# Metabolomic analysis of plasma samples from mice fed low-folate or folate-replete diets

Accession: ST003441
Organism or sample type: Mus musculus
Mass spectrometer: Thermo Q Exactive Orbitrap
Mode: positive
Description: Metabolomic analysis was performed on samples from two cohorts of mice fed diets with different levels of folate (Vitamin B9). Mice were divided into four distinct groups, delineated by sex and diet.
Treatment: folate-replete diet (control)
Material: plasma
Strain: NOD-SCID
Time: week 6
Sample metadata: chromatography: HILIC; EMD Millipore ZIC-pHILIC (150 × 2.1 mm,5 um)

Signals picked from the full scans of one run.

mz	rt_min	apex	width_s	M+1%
770.567	1.68	6.5e5	21	68
742.573	1.68	6.4e5	9	-
92.844	1.68	5.8e5	13	-
89.953	1.68	5.8e5	9	-
790.574	1.68	5.1e5	15	-
90.064	1.68	4.7e5	18	-
747.572	1.68	4.4e5	12	-
84.506	1.68	4.3e5	17	-
189.641	1.68	4.3e5	21	-
820.617	1.68	4.1e5	13	-
736.575	1.68	3.9e5	15	-
775.600	1.68	3.7e5	8	-
89.839	1.68	3.2e5	12	-
90.401	1.68	2.9e5	17	-
86.839	1.68	2.3e5	10	-
392.254	1.70	8.6e5	11	-
744.588	1.70	8.3e5	18	38
824.614	1.70	7.0e5	15	-
305.247	1.70	7.0e5	13	-
117.070	1.70	6.6e5	16	-
87.509	1.70	5.4e5	28	-
287.237	1.70	4.2e5	14	-
861.616	1.70	3.8e5	10	-
610.540	1.70	3.3e5	10	-
800.614	1.72	1.1e6	28	59
563.551	1.72	1.0e6	10	36
321.242	1.72	8.8e5	15	-
278.248	1.72	5.0e5	15	-
862.628	1.72	4.9e5	12	-
84.619	1.72	4.7e5	18	-
87.622	1.72	3.9e5	23	-
758.025	1.72	3.3e5	8	-
815.630	1.74	8.7e5	14	-
303.231	1.74	7.7e5	13	-
346.168	1.74	7.1e5	9	-
279.232	1.74	6.7e5	13	-
628.381	1.74	5.3e5	10	-
466.175	1.74	4.8e5	11	-
207.174	1.74	4.2e5	7	-
513.320	1.74	3.9e5	8	-
277.216	1.74	3.6e5	15	-
735.571	1.76	1.1e6	20	-
327.008	1.76	9.2e5	15	-
171.138	1.76	8.5e5	13	-
254.248	1.76	7.4e5	13	-
387.193	1.76	5.8e5	10	-
84.731	1.76	3.9e5	12	-
98.984	1.76	3.9e5	15	-
257.266	1.76	2.9e5	7	-
329.005	1.78	9.8e5	11	-
453.368	1.78	9.4e5	15	-
426.357	1.78	9.3e5	17	-
774.594	1.78	7.5e5	22	-
219.195	1.78	5.6e5	7	-
650.395	1.78	5.1e5	6	-
415.210	1.78	4.8e5	11	-
87.285	1.78	4.6e5	18	-
198.185	1.78	4.2e5	16	-
561.535	1.78	3.5e5	7	-
504.345	1.80	7.0e5	8	-
299.139	1.80	6.7e5	7	-
796.617	1.80	5.4e5	18	-
520.658	1.80	5.1e5	11	-
705.580	1.80	4.9e5	16	-
86.095	1.80	4.1e5	9	-
295.226	1.80	3.8e5	9	-
480.309	1.82	1.0e6	15	-
265.180	1.82	6.9e5	11	-
746.603	1.82	4.5e5	23	-
508.376	1.84	8.7e5	10	-
536.371	1.84	6.0e5	8	-
173.153	1.85	1.1e6	10	-
104.107	1.85	7.0e5	23	-
104.105	1.85	6.6e5	21	-
496.636	1.85	5.9e5	16	-
156.138	1.85	5.2e5	10	-
71.072	1.85	4.9e5	26	-
308.168	1.85	4.0e5	8	-
992.674	1.87	1.0e6	10	-
496.051	1.87	7.7e5	20	-
424.342	1.87	7.0e5	13	-
87.173	1.87	5.9e5	29	-
566.322	1.89	7.8e5	21	-
124.083	1.89	7.1e5	22	-
520.029	1.89	5.7e5	13	-
123.080	1.89	4.7e5	6	-
208.191	1.89	3.7e5	9	-
237.148	1.91	8.1e5	11	-
272.222	1.91	6.1e5	8	-
135.105	1.91	5.8e5	8	-
239.999	1.93	1.1e6	17	-
254.212	1.93	9.0e5	5	-
483.327	1.95	8.0e5	10	-
167.044	1.97	6.5e5	17	-
166.063	1.97	5.5e5	18	-
258.278	1.97	5.2e5	6	-
153.070	1.99	8.6e5	17	-
83.060	1.99	7.5e5	184	-
154.023	1.99	6.7e5	13	-
469.311	1.99	5.1e5	11	-
